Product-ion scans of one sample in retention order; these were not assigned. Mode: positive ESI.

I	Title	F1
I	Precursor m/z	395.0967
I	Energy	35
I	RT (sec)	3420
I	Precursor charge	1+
118.985 : 5
126.858 : 3
146.929 : 100
165.029 : 4
231.037 : 9
291.139 : 12
377.101 : 11
$$$$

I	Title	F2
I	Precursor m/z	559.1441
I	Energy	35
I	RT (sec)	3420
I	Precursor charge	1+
202.986 : 49
300.227 : 100
395.425 : 53
401.322 : 69
470.380 : 77
482.029 : 80
484.415 : 98
487.194 : 57
541.055 : 53
$$$$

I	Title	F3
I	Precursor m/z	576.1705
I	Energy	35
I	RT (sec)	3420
255.134 : 3
359.002 : 4
394.977 : 100
557.384 : 4
558.478 : 9
$$$$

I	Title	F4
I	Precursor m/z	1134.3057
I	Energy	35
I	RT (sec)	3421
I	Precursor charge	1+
811.626 : 100
949.740 : 70
972.979 : 70
973.779 : 48
$$$$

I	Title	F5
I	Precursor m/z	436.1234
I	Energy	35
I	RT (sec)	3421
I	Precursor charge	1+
146.986 : 100
227.043 : 12
255.076 : 12
272.021 : 37
290.094 : 77
335.125 : 18
353.031 : 16
374.140 : 12
399.970 : 26
418.243 : 95
$$$$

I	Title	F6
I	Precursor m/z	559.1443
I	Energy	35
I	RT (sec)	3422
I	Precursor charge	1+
210.210 : 12
423.736 : 21
455.281 : 32
498.463 : 54
501.258 : 100
515.333 : 24
527.407 : 31
542.576 : 63
$$$$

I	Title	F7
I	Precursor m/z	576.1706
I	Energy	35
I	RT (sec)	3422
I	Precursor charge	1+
254.918 : 4
359.089 : 10
394.417 : 15
395.026 : 100
503.461 : 2
531.048 : 3
540.988 : 5
556.189 : 2
557.318 : 3
558.401 : 9
$$$$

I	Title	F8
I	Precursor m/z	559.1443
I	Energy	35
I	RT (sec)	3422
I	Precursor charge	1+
271.154 : 44
309.302 : 59
416.882 : 52
437.199 : 32
439.265 : 33
455.094 : 34
527.992 : 61
533.535 : 32
534.275 : 62
543.275 : 100
$$$$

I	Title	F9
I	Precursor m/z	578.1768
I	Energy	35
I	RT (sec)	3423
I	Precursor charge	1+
395.152 : 28
396.059 : 20
397.142 : 25
405.154 : 18
414.095 : 28
474.065 : 4
487.068 : 21
496.081 : 100
553.093 : 5
560.419 : 6
$$$$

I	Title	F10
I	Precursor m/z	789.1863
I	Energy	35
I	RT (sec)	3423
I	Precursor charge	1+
255.243 : 16
395.029 : 29
396.047 : 49
397.047 : 35
609.146 : 33
627.070 : 22
687.372 : 25
728.987 : 52
755.125 : 100
773.264 : 37
$$$$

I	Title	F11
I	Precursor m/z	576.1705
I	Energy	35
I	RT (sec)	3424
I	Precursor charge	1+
255.087 : 3
358.935 : 3
395.001 : 100
558.342 : 10
$$$$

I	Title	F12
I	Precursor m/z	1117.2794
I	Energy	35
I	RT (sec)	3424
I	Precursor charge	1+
598.900 : 100
817.538 : 29
1070.712 : 37
$$$$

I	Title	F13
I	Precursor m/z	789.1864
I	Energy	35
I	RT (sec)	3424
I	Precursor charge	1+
231.044 : 17
395.096 : 100
425.000 : 23
541.029 : 23
607.200 : 29
625.172 : 23
685.186 : 23
727.149 : 35
753.001 : 61
771.102 : 28
$$$$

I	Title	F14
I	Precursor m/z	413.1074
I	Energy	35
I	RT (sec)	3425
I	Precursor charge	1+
147.079 : 3
395.047 : 100
$$$$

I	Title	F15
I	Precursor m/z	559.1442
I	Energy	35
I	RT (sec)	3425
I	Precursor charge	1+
312.940 : 33
339.398 : 28
451.341 : 26
470.883 : 52
501.359 : 36
517.321 : 73
525.384 : 29
533.299 : 22
542.273 : 100
543.203 : 94
$$$$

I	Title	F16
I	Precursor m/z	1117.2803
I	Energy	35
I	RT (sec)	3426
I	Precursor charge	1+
599.359 : 100
617.372 : 55
761.073 : 44
$$$$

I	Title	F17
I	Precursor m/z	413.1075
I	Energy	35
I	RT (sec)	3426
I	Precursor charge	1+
146.910 : 2
395.056 : 100
$$$$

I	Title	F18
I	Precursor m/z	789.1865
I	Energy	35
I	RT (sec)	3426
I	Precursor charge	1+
231.067 : 16
395.163 : 100
425.158 : 20
541.254 : 15
607.149 : 28
625.255 : 16
685.287 : 20
727.028 : 30
753.088 : 58
771.032 : 26
$$$$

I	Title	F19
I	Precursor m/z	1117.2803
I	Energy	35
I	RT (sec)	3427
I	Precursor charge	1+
444.333 : 100
618.460 : 46
663.683 : 39
984.861 : 53
$$$$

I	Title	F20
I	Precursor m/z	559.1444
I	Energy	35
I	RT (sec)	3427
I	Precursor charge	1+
236.255 : 19
271.118 : 21
293.040 : 15
310.048 : 15
379.328 : 14
456.118 : 43
483.131 : 14
507.182 : 15
541.220 : 60
542.814 : 100
$$$$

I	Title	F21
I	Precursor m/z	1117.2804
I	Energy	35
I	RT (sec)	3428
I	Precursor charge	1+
617.447 : 100
$$$$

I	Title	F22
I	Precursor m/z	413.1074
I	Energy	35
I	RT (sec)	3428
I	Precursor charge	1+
147.085 : 3
395.036 : 100
$$$$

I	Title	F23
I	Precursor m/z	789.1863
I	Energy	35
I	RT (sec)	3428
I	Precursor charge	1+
377.012 : 17
395.124 : 100
425.079 : 24
541.090 : 21
607.153 : 33
625.175 : 21
685.150 : 24
727.123 : 33
753.076 : 60
771.230 : 24
$$$$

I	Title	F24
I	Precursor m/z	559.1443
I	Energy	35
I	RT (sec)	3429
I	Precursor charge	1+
228.982 : 32
320.146 : 15
367.280 : 21
380.297 : 23
396.192 : 50
397.304 : 19
471.554 : 26
500.480 : 29
542.253 : 100
551.425 : 35
$$$$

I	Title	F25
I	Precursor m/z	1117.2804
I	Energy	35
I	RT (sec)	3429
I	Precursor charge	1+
448.874 : 6
450.546 : 6
599.184 : 20
617.234 : 100
618.184 : 63
683.478 : 6
793.654 : 14
921.605 : 9
955.234 : 47
1102.133 : 24
$$$$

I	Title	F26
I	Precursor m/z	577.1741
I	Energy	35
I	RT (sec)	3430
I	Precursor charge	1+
255.054 : 2
394.997 : 100
541.158 : 3
556.953 : 2
557.737 : 8
558.531 : 19
$$$$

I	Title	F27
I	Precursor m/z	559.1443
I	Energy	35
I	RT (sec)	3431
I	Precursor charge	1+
257.849 : 32
311.247 : 55
411.775 : 42
456.227 : 75
473.381 : 39
523.029 : 63
541.262 : 48
542.017 : 100
542.896 : 27
550.953 : 34
$$$$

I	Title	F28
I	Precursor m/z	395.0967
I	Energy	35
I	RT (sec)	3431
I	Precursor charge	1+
119.002 : 4
126.981 : 4
146.950 : 100
147.953 : 61
165.041 : 4
232.096 : 3
291.018 : 6
292.169 : 14
377.173 : 5
378.153 : 17
$$$$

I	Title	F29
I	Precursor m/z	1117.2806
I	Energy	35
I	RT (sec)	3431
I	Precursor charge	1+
572.063 : 34
600.397 : 19
617.227 : 100
618.253 : 79
725.984 : 15
779.967 : 42
888.672 : 26
902.537 : 15
1030.527 : 18
1099.592 : 33
$$$$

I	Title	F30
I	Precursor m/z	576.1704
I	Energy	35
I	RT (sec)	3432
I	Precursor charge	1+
255.125 : 2
273.051 : 2
394.956 : 100
396.075 : 23
540.943 : 3
558.198 : 13
559.024 : 7
$$$$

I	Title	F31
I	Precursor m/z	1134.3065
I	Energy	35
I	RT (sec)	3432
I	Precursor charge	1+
331.300 : 45
436.507 : 100
597.101 : 31
631.477 : 50
632.949 : 38
761.118 : 50
$$$$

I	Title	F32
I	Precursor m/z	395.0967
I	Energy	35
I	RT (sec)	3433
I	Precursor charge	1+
118.914 : 5
120.063 : 3
126.915 : 3
146.930 : 100
147.977 : 67
232.130 : 3
291.071 : 5
292.236 : 15
377.166 : 5
378.152 : 19
$$$$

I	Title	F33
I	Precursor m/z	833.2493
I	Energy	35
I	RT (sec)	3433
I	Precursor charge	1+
271.069 : 65
433.114 : 8
475.169 : 3
519.119 : 100
585.226 : 6
$$$$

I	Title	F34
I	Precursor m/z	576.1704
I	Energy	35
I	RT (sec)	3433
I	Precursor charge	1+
395.102 : 36
396.106 : 20
397.168 : 36
404.994 : 9
414.126 : 49
474.216 : 4
487.128 : 17
496.083 : 100
559.382 : 8
560.380 : 11
$$$$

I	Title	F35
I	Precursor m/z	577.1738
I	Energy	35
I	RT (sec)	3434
164.909 : 9
255.148 : 9
301.085 : 4
335.404 : 5
359.987 : 6
395.080 : 96
396.072 : 100
509.681 : 9
558.234 : 25
559.222 : 31
$$$$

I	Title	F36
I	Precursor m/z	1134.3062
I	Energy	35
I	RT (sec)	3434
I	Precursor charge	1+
631.247 : 14
632.223 : 12
633.198 : 9
801.862 : 25
969.776 : 49
971.439 : 100
1020.315 : 39
1073.116 : 14
1089.355 : 12
$$$$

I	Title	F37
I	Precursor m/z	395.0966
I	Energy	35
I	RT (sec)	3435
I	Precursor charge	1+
119.065 : 5
126.970 : 4
147.031 : 100
147.933 : 60
165.010 : 4
230.911 : 3
291.078 : 6
292.105 : 12
377.188 : 6
378.150 : 17
$$$$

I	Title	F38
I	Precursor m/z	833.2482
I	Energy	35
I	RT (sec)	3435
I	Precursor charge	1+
271.160 : 63
432.991 : 8
475.110 : 3
519.104 : 100
585.261 : 4
815.117 : 2
$$$$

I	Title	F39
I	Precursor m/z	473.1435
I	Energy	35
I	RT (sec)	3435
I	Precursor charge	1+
230.099 : 17
308.988 : 26
312.081 : 23
334.098 : 9
385.392 : 10
394.900 : 10
400.205 : 18
412.376 : 19
437.493 : 11
455.209 : 100
$$$$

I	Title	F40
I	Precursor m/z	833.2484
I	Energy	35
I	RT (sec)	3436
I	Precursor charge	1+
271.052 : 65
433.060 : 8
475.063 : 2
519.090 : 100
585.177 : 5
815.139 : 2
$$$$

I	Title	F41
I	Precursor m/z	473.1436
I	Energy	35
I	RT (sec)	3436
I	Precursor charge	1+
235.210 : 17
264.723 : 28
278.765 : 20
293.242 : 18
311.178 : 42
322.193 : 18
404.985 : 17
429.095 : 33
454.462 : 55
455.188 : 100
$$$$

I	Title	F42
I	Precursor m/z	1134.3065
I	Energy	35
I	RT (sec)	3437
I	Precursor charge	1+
493.134 : 44
755.463 : 67
972.558 : 57
1117.577 : 100
$$$$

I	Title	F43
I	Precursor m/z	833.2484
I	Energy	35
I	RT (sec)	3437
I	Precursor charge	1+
271.035 : 72
272.062 : 45
433.055 : 7
434.124 : 9
519.164 : 77
520.148 : 100
568.042 : 3
585.326 : 3
586.215 : 9
816.188 : 5
$$$$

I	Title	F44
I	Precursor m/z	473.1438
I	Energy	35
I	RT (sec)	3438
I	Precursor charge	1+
291.113 : 9
330.411 : 9
340.293 : 10
346.669 : 12
349.108 : 9
383.069 : 12
399.913 : 17
455.062 : 100
456.950 : 13
463.499 : 15
$$$$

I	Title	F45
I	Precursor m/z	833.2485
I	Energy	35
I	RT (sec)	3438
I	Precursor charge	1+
271.036 : 64
272.162 : 41
433.048 : 6
434.029 : 8
519.129 : 67
520.104 : 100
568.325 : 3
585.424 : 3
586.343 : 7
816.236 : 3
$$$$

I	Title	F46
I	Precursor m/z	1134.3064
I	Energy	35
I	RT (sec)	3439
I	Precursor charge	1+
569.471 : 32
811.597 : 28
972.213 : 90
978.605 : 100
1116.622 : 26
$$$$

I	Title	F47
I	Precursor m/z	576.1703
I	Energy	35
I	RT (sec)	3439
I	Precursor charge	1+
395.111 : 45
395.971 : 21
397.210 : 45
405.058 : 8
414.083 : 54
487.047 : 7
496.050 : 100
558.536 : 7
560.450 : 18
561.407 : 26
$$$$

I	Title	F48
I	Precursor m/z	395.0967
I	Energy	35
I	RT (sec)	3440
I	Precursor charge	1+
119.047 : 5
127.031 : 3
146.947 : 100
164.997 : 4
231.044 : 4
291.027 : 12
377.187 : 12
$$$$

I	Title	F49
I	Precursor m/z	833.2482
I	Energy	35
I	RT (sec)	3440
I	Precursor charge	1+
271.005 : 60
272.165 : 34
433.044 : 6
434.061 : 5
519.051 : 58
520.083 : 100
568.317 : 2
585.383 : 3
586.290 : 7
816.125 : 3
$$$$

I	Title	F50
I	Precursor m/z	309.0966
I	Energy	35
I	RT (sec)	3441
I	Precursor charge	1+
137.054 : 4
147.005 : 100
165.121 : 8
202.900 : 2
213.097 : 3
273.314 : 3
281.306 : 3
291.058 : 33
294.133 : 3
$$$$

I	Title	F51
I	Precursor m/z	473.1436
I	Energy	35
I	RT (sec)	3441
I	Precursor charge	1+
249.090 : 50
292.950 : 30
309.200 : 33
313.224 : 29
324.203 : 30
415.166 : 42
445.195 : 43
455.105 : 100
456.534 : 51
457.163 : 37
$$$$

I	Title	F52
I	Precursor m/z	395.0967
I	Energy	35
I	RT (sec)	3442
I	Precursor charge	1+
119.071 : 4
126.977 : 3
146.985 : 100
164.932 : 4
231.045 : 3
291.126 : 12
377.166 : 14
$$$$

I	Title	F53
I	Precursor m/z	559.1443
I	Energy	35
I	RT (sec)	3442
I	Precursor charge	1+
271.049 : 22
287.186 : 21
349.174 : 27
394.930 : 100
477.208 : 19
509.520 : 19
516.179 : 20
531.296 : 29
541.191 : 91
542.302 : 32
$$$$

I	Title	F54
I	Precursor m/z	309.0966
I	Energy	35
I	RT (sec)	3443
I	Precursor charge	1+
137.113 : 2
147.015 : 100
164.969 : 9
193.086 : 3
213.034 : 4
262.774 : 2
267.187 : 2
268.056 : 3
281.200 : 2
291.085 : 27
$$$$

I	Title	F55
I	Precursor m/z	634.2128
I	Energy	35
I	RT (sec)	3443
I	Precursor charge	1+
271.010 : 6
291.266 : 13
452.432 : 28
453.161 : 35
471.826 : 5
588.050 : 5
590.289 : 31
602.240 : 7
616.202 : 100
617.138 : 10
$$$$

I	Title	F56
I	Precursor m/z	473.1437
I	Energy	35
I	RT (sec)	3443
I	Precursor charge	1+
147.174 : 100
248.870 : 63
317.207 : 59
359.188 : 53
371.386 : 79
373.441 : 44
427.332 : 48
450.666 : 41
457.236 : 81
460.357 : 68
$$$$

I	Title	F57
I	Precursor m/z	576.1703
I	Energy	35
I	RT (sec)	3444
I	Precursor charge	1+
165.001 : 2
255.037 : 3
359.104 : 3
394.989 : 100
541.194 : 2
557.424 : 3
558.496 : 9
$$$$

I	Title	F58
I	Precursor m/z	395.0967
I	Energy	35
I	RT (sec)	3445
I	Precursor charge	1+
118.979 : 5
127.031 : 3
146.960 : 100
165.033 : 4
231.054 : 3
291.011 : 11
377.215 : 10
$$$$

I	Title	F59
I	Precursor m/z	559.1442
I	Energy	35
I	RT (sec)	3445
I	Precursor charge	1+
353.287 : 18
395.280 : 31
427.380 : 32
433.161 : 21
455.083 : 19
513.166 : 26
515.032 : 20
527.176 : 23
540.619 : 100
541.536 : 71
$$$$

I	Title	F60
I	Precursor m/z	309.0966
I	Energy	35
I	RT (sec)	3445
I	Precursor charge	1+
146.965 : 100
165.031 : 6
213.220 : 6
273.042 : 5
281.060 : 4
291.048 : 33
$$$$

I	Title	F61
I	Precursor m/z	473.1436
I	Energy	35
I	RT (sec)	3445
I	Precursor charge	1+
293.145 : 24
343.271 : 18
353.867 : 29
382.187 : 19
386.446 : 26
437.771 : 31
445.283 : 21
455.474 : 48
456.244 : 100
457.218 : 31
$$$$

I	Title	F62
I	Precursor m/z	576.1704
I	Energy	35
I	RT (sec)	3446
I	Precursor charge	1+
165.119 : 2
255.076 : 3
359.058 : 4
394.980 : 100
540.988 : 3
557.302 : 3
558.351 : 10
$$$$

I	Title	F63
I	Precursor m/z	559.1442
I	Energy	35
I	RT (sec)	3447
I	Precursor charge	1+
273.272 : 22
321.354 : 20
374.700 : 18
395.017 : 23
411.311 : 22
487.549 : 40
500.246 : 20
527.173 : 19
541.151 : 100
541.768 : 17
$$$$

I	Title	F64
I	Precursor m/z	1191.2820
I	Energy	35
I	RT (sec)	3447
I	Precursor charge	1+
519.110 : 100
579.116 : 11
597.176 : 23
779.125 : 19
845.431 : 10
942.391 : 7
943.038 : 11
1009.082 : 8
1027.096 : 95
1112.042 : 11
$$$$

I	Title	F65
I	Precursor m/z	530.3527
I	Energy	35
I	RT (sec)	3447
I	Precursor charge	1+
173.009 : 48
177.069 : 26
190.984 : 15
216.932 : 21
221.100 : 14
235.118 : 10
264.878 : 12
323.091 : 11
366.855 : 12
513.251 : 100
$$$$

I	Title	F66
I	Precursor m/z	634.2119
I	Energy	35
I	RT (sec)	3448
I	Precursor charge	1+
270.940 : 10
291.120 : 6
309.211 : 7
452.903 : 43
465.552 : 7
580.605 : 6
590.222 : 7
598.172 : 9
615.204 : 17
616.332 : 100
$$$$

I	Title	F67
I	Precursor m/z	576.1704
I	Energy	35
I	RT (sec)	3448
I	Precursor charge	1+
164.978 : 3
255.001 : 5
359.016 : 5
395.168 : 100
446.980 : 2
465.158 : 3
557.459 : 6
558.527 : 12
$$$$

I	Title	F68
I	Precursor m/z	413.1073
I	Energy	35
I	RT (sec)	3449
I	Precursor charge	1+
147.106 : 7
283.223 : 9
297.021 : 12
311.326 : 7
325.171 : 8
354.188 : 7
371.935 : 17
377.374 : 13
394.390 : 32
395.305 : 100
$$$$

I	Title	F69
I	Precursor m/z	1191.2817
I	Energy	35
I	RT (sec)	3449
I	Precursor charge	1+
519.081 : 100
561.276 : 13
597.376 : 9
779.061 : 21
943.099 : 18
991.129 : 8
1009.030 : 16
1026.497 : 11
1027.131 : 78
1044.896 : 10
$$$$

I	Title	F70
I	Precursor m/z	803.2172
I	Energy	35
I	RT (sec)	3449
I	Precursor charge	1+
287.081 : 29
301.139 : 47
302.171 : 30
303.181 : 9
305.168 : 15
325.165 : 11
337.156 : 40
355.070 : 36
486.932 : 13
517.079 : 100
$$$$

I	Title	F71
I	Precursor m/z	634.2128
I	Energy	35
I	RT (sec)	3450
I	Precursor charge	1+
270.852 : 11
291.278 : 27
386.315 : 9
434.757 : 22
452.844 : 66
535.875 : 10
571.364 : 18
590.250 : 29
602.308 : 18
616.127 : 100
$$$$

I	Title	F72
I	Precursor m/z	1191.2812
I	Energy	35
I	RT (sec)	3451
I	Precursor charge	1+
518.557 : 13
519.165 : 89
597.248 : 18
779.086 : 29
809.079 : 6
943.111 : 22
990.508 : 6
1008.910 : 8
1027.069 : 100
1172.879 : 11
$$$$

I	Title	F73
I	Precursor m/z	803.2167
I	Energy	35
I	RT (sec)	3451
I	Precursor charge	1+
287.181 : 42
301.091 : 48
302.092 : 29
303.068 : 10
325.174 : 16
337.140 : 42
355.069 : 39
469.119 : 10
487.174 : 13
517.060 : 100
$$$$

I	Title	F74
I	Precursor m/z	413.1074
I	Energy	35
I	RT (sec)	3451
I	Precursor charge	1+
325.080 : 8
354.111 : 15
367.353 : 14
370.133 : 10
371.427 : 11
376.306 : 6
377.267 : 20
383.061 : 7
394.397 : 29
395.321 : 100
$$$$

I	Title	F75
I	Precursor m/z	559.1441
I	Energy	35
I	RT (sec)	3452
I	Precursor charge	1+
273.252 : 49
304.817 : 28
391.211 : 39
396.142 : 30
433.330 : 28
469.507 : 29
479.029 : 40
515.214 : 91
541.646 : 100
542.414 : 33
$$$$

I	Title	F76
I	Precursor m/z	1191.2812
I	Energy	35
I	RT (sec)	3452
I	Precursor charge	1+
519.302 : 95
520.083 : 44
762.199 : 27
779.191 : 19
780.261 : 48
944.317 : 19
1009.818 : 23
1026.936 : 22
1028.121 : 100
1173.931 : 27
$$$$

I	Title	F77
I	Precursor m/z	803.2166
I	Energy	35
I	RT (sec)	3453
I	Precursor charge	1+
287.116 : 42
301.045 : 42
302.183 : 26
305.141 : 10
337.176 : 51
355.061 : 37
487.018 : 22
517.117 : 100
772.940 : 10
785.278 : 9
$$$$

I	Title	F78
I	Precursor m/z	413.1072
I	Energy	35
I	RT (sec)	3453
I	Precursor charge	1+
270.903 : 5
311.338 : 7
325.132 : 9
339.273 : 8
340.146 : 5
352.409 : 5
367.280 : 8
371.434 : 7
394.263 : 28
395.231 : 100
$$$$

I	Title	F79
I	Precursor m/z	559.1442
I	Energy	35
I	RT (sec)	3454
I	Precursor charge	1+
395.282 : 22
427.392 : 24
477.267 : 18
501.306 : 18
505.232 : 20
506.383 : 38
531.305 : 19
541.300 : 100
542.141 : 41
543.364 : 20
$$$$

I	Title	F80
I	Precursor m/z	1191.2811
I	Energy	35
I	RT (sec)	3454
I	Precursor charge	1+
471.192 : 26
475.129 : 25
519.082 : 100
520.123 : 93
778.992 : 57
780.154 : 40
944.310 : 26
1010.130 : 28
1027.443 : 76
1028.346 : 94
$$$$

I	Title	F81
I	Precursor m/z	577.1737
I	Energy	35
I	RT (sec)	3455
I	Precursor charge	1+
308.975 : 7
359.049 : 6
395.000 : 69
396.116 : 100
447.324 : 6
465.354 : 5
466.035 : 11
549.251 : 6
558.457 : 23
559.288 : 17
$$$$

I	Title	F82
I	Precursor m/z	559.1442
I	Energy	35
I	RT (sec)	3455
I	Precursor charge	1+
394.829 : 41
433.052 : 39
455.852 : 34
478.663 : 41
509.000 : 65
510.145 : 51
530.982 : 72
541.335 : 96
542.058 : 100
551.197 : 92
$$$$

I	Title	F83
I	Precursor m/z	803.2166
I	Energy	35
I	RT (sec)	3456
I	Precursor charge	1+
287.135 : 46
288.124 : 25
337.099 : 41
338.172 : 31
354.995 : 29
356.100 : 28
488.115 : 21
517.144 : 67
518.227 : 100
773.949 : 21
$$$$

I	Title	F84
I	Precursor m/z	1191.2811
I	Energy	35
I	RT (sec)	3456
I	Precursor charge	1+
519.126 : 67
520.261 : 29
596.915 : 21
598.128 : 10
779.074 : 17
882.241 : 12
944.350 : 13
1008.370 : 13
1026.988 : 19
1028.217 : 100
$$$$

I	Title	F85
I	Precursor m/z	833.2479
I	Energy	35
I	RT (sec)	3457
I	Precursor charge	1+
271.084 : 67
313.214 : 3
433.011 : 9
475.109 : 3
501.189 : 2
519.114 : 100
585.276 : 10
815.180 : 2
$$$$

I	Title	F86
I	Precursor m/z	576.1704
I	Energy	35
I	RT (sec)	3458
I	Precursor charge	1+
255.130 : 5
311.032 : 7
358.861 : 4
395.014 : 72
396.064 : 100
466.163 : 6
530.795 : 7
558.487 : 15
559.302 : 37
568.405 : 8
$$$$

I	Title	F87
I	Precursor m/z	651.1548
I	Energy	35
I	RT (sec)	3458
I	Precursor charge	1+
271.120 : 100
272.149 : 93
403.061 : 3
433.071 : 3
434.142 : 5
476.207 : 3
519.097 : 25
520.195 : 91
566.022 : 8
634.030 : 5
$$$$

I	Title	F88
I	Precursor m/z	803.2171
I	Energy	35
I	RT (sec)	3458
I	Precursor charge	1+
287.177 : 44
288.100 : 21
337.086 : 39
338.191 : 42
355.219 : 26
487.134 : 13
487.946 : 18
517.082 : 80
518.171 : 100
774.137 : 13
$$$$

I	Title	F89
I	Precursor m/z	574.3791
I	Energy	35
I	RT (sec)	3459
173.068 : 18
177.081 : 16
190.879 : 11
220.953 : 15
260.933 : 8
322.924 : 9
410.908 : 8
493.172 : 10
555.884 : 18
557.072 : 100
$$$$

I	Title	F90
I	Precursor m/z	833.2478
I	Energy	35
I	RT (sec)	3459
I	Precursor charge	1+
271.062 : 74
313.125 : 2
433.050 : 8
475.213 : 3
519.113 : 100
585.135 : 8
815.074 : 2
$$$$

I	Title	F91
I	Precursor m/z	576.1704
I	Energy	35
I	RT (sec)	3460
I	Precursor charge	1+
299.187 : 7
395.091 : 78
396.104 : 100
453.283 : 6
518.217 : 6
531.190 : 8
556.644 : 6
558.531 : 12
559.241 : 54
560.061 : 6
$$$$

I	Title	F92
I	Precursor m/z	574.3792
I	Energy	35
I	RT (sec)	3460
172.977 : 29
176.919 : 13
190.867 : 36
260.823 : 19
265.178 : 23
279.143 : 15
309.069 : 23
367.125 : 17
556.716 : 74
557.335 : 100
$$$$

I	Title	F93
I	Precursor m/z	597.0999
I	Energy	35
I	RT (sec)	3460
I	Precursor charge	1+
223.232 : 7
389.055 : 20
433.070 : 100
451.055 : 5
511.155 : 8
553.228 : 79
554.403 : 5
561.329 : 8
578.501 : 8
579.254 : 16
$$$$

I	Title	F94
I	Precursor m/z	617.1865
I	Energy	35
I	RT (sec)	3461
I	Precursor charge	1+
333.172 : 7
405.140 : 14
417.419 : 11
547.608 : 9
557.438 : 21
572.578 : 10
573.333 : 23
581.267 : 10
589.379 : 9
599.249 : 100
$$$$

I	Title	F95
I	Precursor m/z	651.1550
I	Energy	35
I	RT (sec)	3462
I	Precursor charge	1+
271.092 : 100
403.174 : 2
432.989 : 4
475.174 : 3
519.030 : 61
565.057 : 5
$$$$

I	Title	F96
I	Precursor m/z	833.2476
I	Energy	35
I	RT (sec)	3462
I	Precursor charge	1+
271.010 : 68
313.131 : 2
433.084 : 6
475.140 : 3
519.090 : 100
585.164 : 9
815.241 : 2
$$$$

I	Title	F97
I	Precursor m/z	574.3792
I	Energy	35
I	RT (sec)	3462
173.113 : 29
190.959 : 15
216.957 : 16
221.076 : 13
234.765 : 14
265.126 : 11
278.917 : 13
309.194 : 15
556.232 : 26
557.132 : 100
$$$$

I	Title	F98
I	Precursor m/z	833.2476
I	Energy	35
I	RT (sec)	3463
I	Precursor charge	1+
271.019 : 66
272.116 : 47
313.204 : 3
433.141 : 7
434.146 : 5
519.059 : 64
520.167 : 100
585.166 : 5
586.332 : 12
816.242 : 4
$$$$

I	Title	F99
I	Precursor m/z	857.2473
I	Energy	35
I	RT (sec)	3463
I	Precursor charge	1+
271.000 : 88
321.148 : 6
519.098 : 52
555.232 : 6
573.208 : 8
591.067 : 16
771.278 : 7
813.194 : 6
821.128 : 14
839.146 : 100
$$$$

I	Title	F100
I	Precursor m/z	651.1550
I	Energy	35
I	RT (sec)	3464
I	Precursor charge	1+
271.046 : 100
403.259 : 2
433.067 : 4
475.223 : 3
519.107 : 59
564.991 : 5
$$$$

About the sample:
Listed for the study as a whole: Petroselinum crispum, blank sample
Acquired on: LTQ-FT (Thermo Fisher Scientific)
This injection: organism: Petroselinum crispum; tissue: shoot; treatment: greenhouse grown, 15N labeled
Dataset: LC-MS analysis of parsley
Accession: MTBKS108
